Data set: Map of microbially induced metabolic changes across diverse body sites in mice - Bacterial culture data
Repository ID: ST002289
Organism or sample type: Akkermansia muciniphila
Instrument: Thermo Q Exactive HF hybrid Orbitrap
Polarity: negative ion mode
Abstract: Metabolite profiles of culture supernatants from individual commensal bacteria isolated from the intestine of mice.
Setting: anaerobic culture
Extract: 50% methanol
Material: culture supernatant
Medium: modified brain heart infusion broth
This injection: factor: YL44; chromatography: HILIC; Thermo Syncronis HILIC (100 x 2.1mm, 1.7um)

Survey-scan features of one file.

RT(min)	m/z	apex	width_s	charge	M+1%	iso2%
6.39	395.892	2.7e4	19	-	-	-
6.39	331.001	2.6e4	9	-	-	-
6.39	422.936	2.4e4	7	-	-	-
6.39	625.244	2.1e4	6	-	-	-
6.39	423.944	1.6e4	15	-	-	-
6.39	266.937	1.6e4	19	-	-	-
6.39	664.869	1.6e4	4	-	-	-
6.39	578.866	1.5e4	12	-	-	-
6.39	198.944	1.4e4	23	-	-	-
6.39	398.885	1.2e4	21	-	-	-
6.39	396.893	1.2e4	18	-	-	-
6.39	693.231	1.1e4	4	-	-	-
6.39	698.862	1.1e4	11	-	-	-
6.39	670.039	1.1e4	11	-	-	-
6.40	530.863	8.6e4	21	-	-	-
6.40	620.843	8.4e4	22	1	11	18
6.40	724.869	7.8e4	9	1	13	-
6.40	740.843	7.4e4	11	-	-	-
6.40	402.905	4.6e4	22	-	-	-
6.40	442.892	3.7e4	24	-	-	-
6.40	488.059	3.7e4	24	-	-	-
6.40	396.889	3.3e4	23	-	-	-
6.40	265.936	3.0e4	24	-	-	-
6.40	682.811	2.3e4	18	-	-	-
6.40	334.924	2.0e4	22	-	-	-
6.40	367.905	1.9e4	27	-	-	-
6.40	428.959	1.7e4	15	-	-	-
6.40	704.804	1.6e4	17	-	-	-
6.40	510.905	1.5e4	16	-	-	-
6.40	435.892	1.5e4	21	-	-	-
6.40	706.850	1.5e4	5	-	-	-
6.40	734.824	1.2e4	10	-	-	-
6.40	630.905	1.2e4	11	-	-	-
6.40	328.906	9.3e3	25	-	-	-
6.41	486.866	2.1e4	22	-	-	-
6.41	551.281	1.4e4	6	-	-	-
6.42	334.918	6.1e4	24	-	-	-
6.42	369.176	4.1e4	6	-	-	-
6.42	538.880	2.9e4	17	-	-	-
6.42	112.979	2.6e4	4	-	-	-
6.42	256.919	2.2e4	32	-	-	-
6.42	179.879	1.8e4	18	-	-	-
6.42	152.977	1.7e4	29	-	-	-
6.42	496.946	9.4e3	15	-	-	-
6.43	333.924	4.6e4	23	-	-	-
6.43	401.911	4.5e4	21	1	34	9
6.43	546.837	4.1e4	26	-	-	-
6.43	182.873	3.8e4	63	-	-	-
6.43	537.885	3.7e4	18	1	29	-
6.43	420.072	3.1e4	27	-	-	-
6.43	542.244	1.5e4	4	-	-	-
6.43	460.881	1.2e4	15	-	-	-
6.43	437.163	1.2e4	4	-	-	-
6.43	674.854	1.0e4	12	-	-	-
6.44	478.850	5.3e4	24	-	-	-
6.44	112.975	2.7e4	4	-	-	-
6.44	510.879	2.1e4	18	-	-	-
6.44	418.879	2.1e4	22	-	-	-
6.44	179.883	2.0e4	33	-	-	-
6.44	249.033	1.7e4	4	-	-	-
6.44	248.887	1.4e4	4	-	-	-
6.44	181.018	1.3e4	14	-	-	-
6.44	229.118	1.2e4	6	-	-	-
6.44	348.118	1.0e4	4	-	-	-
6.44	317.052	1.0e4	14	-	-	-
6.45	113.007	6.8e4	4	-	-	-
6.45	602.052	1.4e4	24	-	-	-
6.45	219.983	1.2e4	28	-	-	-
6.46	113.008	7.2e4	4	-	-	-
6.46	316.841	1.2e4	17	-	-	-
6.47	112.975	2.2e4	4	-	-	-
6.47	327.905	2.1e4	27	-	-	-
6.47	554.853	1.8e4	20	-	-	-
6.47	470.898	1.6e4	14	-	-	-
6.48	299.918	3.0e4	33	-	-	-
6.48	526.853	1.8e4	23	-	-	-
6.48	306.156	1.6e4	4	-	-	-
6.48	259.918	1.5e4	32	-	-	-
6.48	432.855	1.5e4	16	-	-	-
6.49	266.931	5.2e4	24	-	-	-
6.49	112.995	2.5e4	5	-	-	-
6.49	112.991	1.9e4	20	-	-	-
6.49	427.181	1.6e4	5	-	-	-
6.49	162.967	1.5e4	5	-	-	-
6.49	553.859	1.4e4	15	-	-	-
6.49	165.902	1.1e4	15	-	-	-
6.49	352.161	1.1e4	4	-	-	-
6.50	94.980	4.3e4	5	-	-	-
6.50	381.030	9.5e3	6	-	-	-
6.51	368.178	1.8e4	13	-	-	-
6.51	185.056	1.3e4	7	-	-	-
6.51	130.963	1.1e4	14	-	-	-
6.51	102.933	1.1e4	11	-	-	-
6.52	280.907	8.0e4	24	-	-	-
6.52	113.008	7.4e4	3	-	-	-
6.52	300.191	4.3e4	15	1	17	-
6.52	365.056	3.7e4	5	-	-	-
6.52	433.043	2.3e4	5	-	-	-
6.52	500.842	2.2e4	17	-	-	-
6.52	625.333	2.0e4	11	1	26	-
6.52	636.816	1.8e4	17	-	-	-
6.52	485.872	1.5e4	17	-	-	-
6.52	501.030	1.3e4	6	-	-	-
6.52	594.840	1.2e4	19	-	-	-
6.52	313.043	1.1e4	5	-	-	-
6.52	319.051	1.1e4	5	-	-	-
6.54	410.863	9.2e4	30	-	-	-
6.54	279.134	3.3e4	4	-	-	-
6.54	123.911	3.2e4	6	-	-	-
6.54	568.829	2.1e4	16	-	-	-
6.54	347.121	1.5e4	4	-	-	-
6.54	136.862	1.1e4	6	-	-	-
6.55	192.928	4.3e4	6	-	-	-
6.55	482.051	2.2e4	17	-	-	-
6.55	324.906	2.0e4	28	-	-	-
6.55	327.133	1.8e4	6	-	-	-
6.55	426.836	1.4e4	10	-	-	-
6.56	112.665	1.0e4	5	-	-	-
6.57	113.007	4.8e4	4	-	-	-
6.57	179.055	3.7e4	8	-	-	-
6.57	112.977	3.2e4	5	-	-	-
6.57	355.161	2.5e4	4	-	-	-
6.57	352.085	2.4e4	33	-	-	-
6.57	399.090	1.2e4	17	-	-	-
6.57	400.086	1.2e4	32	-	-	-
6.57	234.831	1.0e4	12	-	-	-
6.58	268.176	2.4e4	6	-	-	-
6.58	129.962	2.2e4	31	-	-	-
6.58	350.892	2.1e4	16	-	-	-
6.58	98.906	1.4e4	12	-	-	-
6.58	562.811	1.1e4	17	-	-	-
6.59	281.110	4.7e4	5	-	-	-
6.59	256.093	2.2e4	5	-	-	-
6.59	349.098	1.6e4	6	-	-	-
6.59	550.038	1.5e4	11	-	-	-
6.60	130.957	8.4e4	31	-	-	-
6.60	466.077	6.4e4	27	1	12	-
6.60	112.993	3.0e4	11	-	-	-
6.60	112.977	2.5e4	6	-	-	-
6.60	190.841	1.1e4	12	-	-	-
6.61	342.875	6.2e4	33	-	-	-
6.61	534.064	2.6e4	24	-	-	-
6.61	112.975	2.2e4	5	-	-	-
6.61	282.905	1.4e4	18	-	-	-
6.61	194.891	1.4e4	15	-	-	-
6.61	417.085	1.1e4	4	-	-	-
6.62	494.824	9.8e3	15	-	-	-
6.63	112.963	8.2e4	4	-	-	-
6.63	192.928	4.6e4	3	-	-	-
6.63	329.110	4.4e4	4	-	-	-
6.63	112.993	2.7e4	3	-	-	-
6.63	112.995	2.5e4	3	-	-	-
6.63	112.976	1.9e4	3	-	-	-
6.63	364.868	1.0e4	14	-	-	-
6.64	159.869	8.9e4	15	-	-	-
6.64	226.801	4.1e4	15	-	-	-
6.64	330.202	1.7e4	6	-	-	-
6.64	228.797	1.5e4	6	-	-	-
6.64	315.098	1.5e4	3	-	-	-
6.65	312.863	9.6e4	2	-	-	-
6.65	374.905	8.9e4	3	-	-	-
6.65	308.915	8.4e4	3	-	-	-
6.65	390.879	4.8e4	4	-	-	-
6.65	324.888	3.7e4	2	-	-	-
6.65	316.873	3.6e4	3	-	-	-
6.65	248.886	3.3e4	4	-	-	-
6.65	376.902	3.0e4	2	-	-	-
6.65	256.901	2.8e4	3	-	-	-
6.65	458.866	2.7e4	6	-	-	-
6.65	384.860	2.5e4	3	-	-	-
6.65	186.917	2.4e4	3	-	-	-
6.65	226.799	2.2e4	15	-	-	-
6.65	338.865	1.8e4	2	-	-	-
6.65	306.093	1.5e4	14	-	-	-
6.66	136.909	9.8e4	17	-	-	-
6.66	183.847	8.2e4	2	-	-	-
6.66	182.896	7.5e4	17	-	-	-
6.66	292.805	6.4e4	12	-	-	-
6.66	247.111	4.8e4	4	-	-	-
6.66	144.967	3.2e4	3	-	-	-
6.66	138.906	2.9e4	17	-	-	-
6.66	92.920	2.4e4	3	-	-	-
6.66	136.894	1.7e4	2	-	-	-
6.66	368.734	1.1e4	10	-	-	-
6.66	422.745	1.0e4	3	-	-	-
6.67	92.911	9.0e4	2	-	-	-
6.67	125.873	9.0e4	8	-	-	-
6.67	94.907	5.9e4	2	-	-	-
6.67	127.870	5.0e4	7	-	-	-
6.67	82.972	3.0e4	2	-	-	-
6.67	265.850	1.9e4	2	-	-	-
6.67	92.921	1.6e4	10	-	-	-
6.67	222.794	1.5e4	6	-	-	-
6.67	199.752	1.3e4	4	-	-	-
6.67	177.912	1.3e4	2	-	-	-
6.67	406.771	1.1e4	2	-	-	-
6.67	160.827	1.1e4	2	-	-	-
6.67	162.851	1.1e4	4	-	-	-
6.67	162.823	9.6e3	5	-	-	-
6.68	92.944	9.5e4	3	-	-	-
6.68	228.812	8.3e4	9	-	-	-
6.68	460.646	7.4e4	10	-	-	-
6.68	416.664	3.8e4	7	-	-	-
6.68	220.797	3.3e4	8	-	-	-
6.68	562.586	2.6e4	9	-	-	-
6.68	355.160	2.5e4	6	-	-	-
6.68	218.800	2.1e4	8	-	-	-
6.68	391.137	1.7e4	5	-	-	-
6.68	564.582	1.4e4	10	-	-	-
6.68	551.908	1.3e4	7	-	-	-
6.68	453.962	1.2e4	9	-	-	-
6.68	94.917	1.2e4	15	-	-	-
6.68	170.855	1.1e4	4	-	-	-
6.69	346.726	5.9e4	9	-	-	-
6.69	203.798	3.6e4	7	-	-	-
6.69	180.859	2.0e4	7	-	-	-
6.69	184.831	1.9e4	7	-	-	-
6.69	211.873	1.9e4	5	-	-	-
6.69	177.859	1.3e4	7	-	-	-
6.69	374.680	1.3e4	3	-	-	-
6.69	178.858	1.1e4	4	-	-	-
6.69	174.860	1.0e4	6	-	-	-
6.70	170.854	6.1e4	7	-	-	-
6.70	358.706	5.8e4	7	-	-	-
6.70	462.643	4.7e4	9	-	-	-
6.70	136.861	4.7e4	9	-	-	-
6.70	437.988	4.3e4	10	-	-	-
6.70	578.560	4.2e4	8	-	-	-
6.70	112.963	3.6e4	11	-	-	-
6.70	590.539	3.1e4	7	-	-	-
6.70	456.652	3.1e4	7	-	-	-
6.70	534.578	2.9e4	8	-	-	-
6.70	592.536	2.3e4	8	-	-	-
6.70	478.616	2.3e4	7	-	-	-
6.70	197.859	2.1e4	4	-	-	-
6.70	336.713	2.0e4	5	-	-	-
6.70	240.792	1.8e4	7	-	-	-
6.70	102.976	1.6e4	4	-	-	-
6.70	634.521	1.6e4	9	-	-	-
6.70	394.007	1.5e4	10	-	-	-
6.70	596.530	1.5e4	6	-	-	-
6.70	582.553	1.5e4	6	-	-	-
6.70	120.928	1.4e4	15	-	-	-
6.70	225.896	1.3e4	8	-	-	-
6.70	480.614	1.2e4	7	-	-	-
6.70	244.786	1.2e4	4	-	-	-
6.70	199.857	1.2e4	6	-	-	-
6.70	692.479	1.2e4	6	-	-	-
6.70	202.801	1.2e4	5	-	-	-
6.70	610.507	1.0e4	3	-	-	-
6.70	569.879	9.7e3	4	-	-	-
6.71	340.735	9.0e4	9	-	-	-
6.71	288.767	8.7e4	9	-	-	-
6.71	444.672	7.2e4	10	-	-	-
6.71	458.649	6.7e4	9	-	-	-
6.71	209.833	6.7e4	8	-	-	-
6.71	380.030	6.5e4	10	-	-	-
6.71	442.675	6.3e4	10	-	-	-
6.71	214.835	6.3e4	9	-	-	-
6.71	518.604	6.2e4	10	-	-	-
6.71	298.750	5.7e4	8	-	-	-
6.71	382.719	5.7e4	9	-	-	-
6.71	302.744	5.5e4	7	-	-	-
6.71	502.630	5.3e4	9	-	-	-
6.71	404.684	5.3e4	7	-	-	-
6.71	217.029	5.2e4	7	-	-	-
6.71	435.991	5.0e4	10	-	-	-
6.71	520.601	4.9e4	9	-	-	-
6.71	398.693	4.7e4	9	-	-	-
6.71	576.562	4.4e4	7	-	-	-
6.71	504.627	4.3e4	10	-	-	-
6.71	234.847	4.3e4	13	-	-	-
6.71	156.877	4.0e4	9	-	-	-
6.71	360.703	3.9e4	7	-	-	-
6.71	274.791	3.8e4	10	-	-	-
6.71	474.622	3.7e4	7	-	-	-
6.71	476.619	3.6e4	7	-	-	-
6.71	112.897	3.6e4	7	-	-	-
6.71	418.661	3.5e4	9	-	-	-
6.71	221.902	3.4e4	10	-	-	-
6.71	574.565	3.4e4	8	-	-	-
6.71	464.640	2.8e4	7	-	-	-
6.71	113.008	2.8e4	4	-	-	-
6.71	242.789	2.7e4	8	-	-	-
6.71	580.557	2.6e4	7	-	-	-
6.71	532.581	2.6e4	5	-	-	-
6.71	594.533	2.6e4	7	-	-	-
6.71	356.709	2.5e4	6	-	-	-
6.71	354.758	2.4e4	12	-	-	-
6.71	420.658	2.4e4	7	-	-	-
6.71	636.518	2.3e4	4	-	-	-
6.71	164.796	2.3e4	4	-	-	-
6.71	362.700	2.3e4	6	-	-	-
6.71	553.905	1.9e4	10	-	-	-
6.71	406.681	1.8e4	7	-	-	-
6.71	230.809	1.8e4	7	-	-	-
6.71	322.935	1.7e4	7	-	-	-
6.71	472.625	1.7e4	6	-	-	-
6.71	538.572	1.3e4	7	-	-	-
6.71	223.899	1.2e4	9	-	-	-
6.71	382.027	1.2e4	10	-	-	-
6.71	100.933	1.2e4	6	-	-	-
6.71	638.515	1.1e4	6	-	-	-
6.71	652.492	1.1e4	7	-	-	-
6.71	524.595	1.0e4	7	-	-	-
6.71	450.663	9.3e3	4	-	-	-
6.72	499.202	9.2e4	4	1	23	-
6.72	300.747	9.0e4	8	-	-	-
6.72	120.927	5.8e4	17	-	-	-
6.72	500.633	4.8e4	10	-	-	-
6.72	352.761	4.6e4	12	-	-	-
6.72	560.588	4.5e4	9	-	-	-
6.72	522.598	2.5e4	9	-	-	-
6.72	200.047	2.2e4	4	-	-	-
6.72	514.610	1.9e4	9	-	-	-
6.72	182.834	1.9e4	7	-	-	-
6.72	248.032	1.4e4	6	-	-	-
6.72	301.969	1.4e4	4	-	-	-
6.72	159.844	1.2e4	5	-	-	-
6.72	550.552	1.1e4	4	-	-	-
6.72	279.987	9.2e3	4	-	-	-
6.73	80.974	8.9e4	9	-	-	-
6.73	82.972	3.6e4	7	-	-	-
6.73	536.575	2.9e4	6	-	-	-
6.73	493.950	2.1e4	10	-	-	-
6.73	340.781	1.5e4	12	-	-	-
6.73	358.003	9.9e3	6	-	-	-
6.75	222.029	7.0e4	5	-	-	-
6.75	300.045	3.1e4	7	-	-	-
6.75	224.026	3.0e4	4	-	-	-
6.75	299.972	2.5e4	6	-	-	-
6.75	332.749	2.3e4	9	-	-	-
6.75	321.074	1.9e4	12	-	-	-
6.75	348.723	1.6e4	9	-	-	-
6.75	429.197	1.5e4	4	-	-	-
6.75	162.856	1.2e4	7	-	-	-
6.75	94.932	1.2e4	7	-	-	-
6.76	160.879	7.2e4	5	-	-	-
6.76	94.942	7.1e4	6	-	-	-
6.76	289.943	7.0e4	5	-	-	-
6.76	162.877	6.9e4	5	-	-	-
6.76	222.867	6.1e4	14	-	-	-
6.76	388.710	5.7e4	10	-	-	-
6.76	516.607	4.8e4	9	-	-	-
6.76	440.678	3.3e4	9	-	-	-
6.76	291.940	3.2e4	6	-	-	-
6.76	495.947	2.7e4	10	-	-	-
6.76	390.708	2.4e4	9	-	-	-
6.76	558.591	2.4e4	9	-	-	-
6.76	448.666	2.3e4	9	-	-	-
6.76	119.946	2.3e4	14	-	-	-
6.76	350.763	2.2e4	12	-	-	-
6.76	164.874	2.1e4	8	-	-	-
6.76	290.016	2.0e4	5	-	-	-
6.76	498.636	1.8e4	9	-	-	-
6.76	470.674	1.8e4	9	-	-	-
6.76	324.912	1.7e4	2	-	-	-
6.76	304.741	1.7e4	7	-	-	-
6.76	439.985	1.6e4	11	-	-	-
6.76	162.825	1.4e4	6	-	-	-
6.76	290.765	1.4e4	10	-	-	-
6.76	94.919	1.3e4	8	-	-	-
6.76	451.965	1.3e4	6	-	-	-
6.76	96.939	1.2e4	10	-	-	-
6.76	347.975	1.1e4	4	-	-	-
6.76	310.776	1.1e4	12	-	-	-
6.76	162.821	1.0e4	5	-	-	-
6.76	190.887	1.0e4	3	-	-	-
6.77	334.790	5.0e4	12	-	-	-
6.77	446.669	4.5e4	9	-	-	-
6.77	310.000	2.2e4	5	-	-	-
6.77	204.042	2.1e4	6	-	-	-
6.77	326.909	2.0e4	3	-	-	-
6.77	92.920	1.9e4	15	-	-	-
6.77	286.139	1.5e4	12	-	-	-
6.77	497.944	1.3e4	6	-	-	-
6.77	511.920	1.3e4	8	-	-	-
6.78	279.108	8.0e4	5	-	-	-
6.78	294.802	7.3e4	13	-	-	-
6.78	183.847	5.9e4	5	-	-	-
6.78	185.844	4.1e4	4	-	-	-
6.78	296.799	3.4e4	13	-	-	-
6.78	215.867	2.9e4	7	-	-	-
6.78	282.822	2.4e4	8	-	-	-
6.78	217.864	2.0e4	7	-	-	-
6.78	341.145	1.6e4	4	-	-	-
6.78	525.246	1.4e4	4	-	-	-
6.78	162.852	1.1e4	5	-	-	-
6.78	422.745	1.1e4	6	-	-	-
6.78	448.017	9.6e3	8	-	-	-
6.78	620.544	9.4e3	6	-	-	-
6.79	300.119	5.6e4	5	-	-	-
6.79	236.844	3.8e4	13	-	-	-
6.79	84.009	3.4e4	10	-	-	-
6.79	336.095	1.9e4	3	-	-	-
6.79	402.777	1.8e4	8	-	-	-
6.79	412.716	1.7e4	12	-	-	-
6.79	506.624	1.7e4	11	-	-	-
6.79	398.739	1.6e4	8	-	-	-
6.79	633.323	1.6e4	8	-	-	-
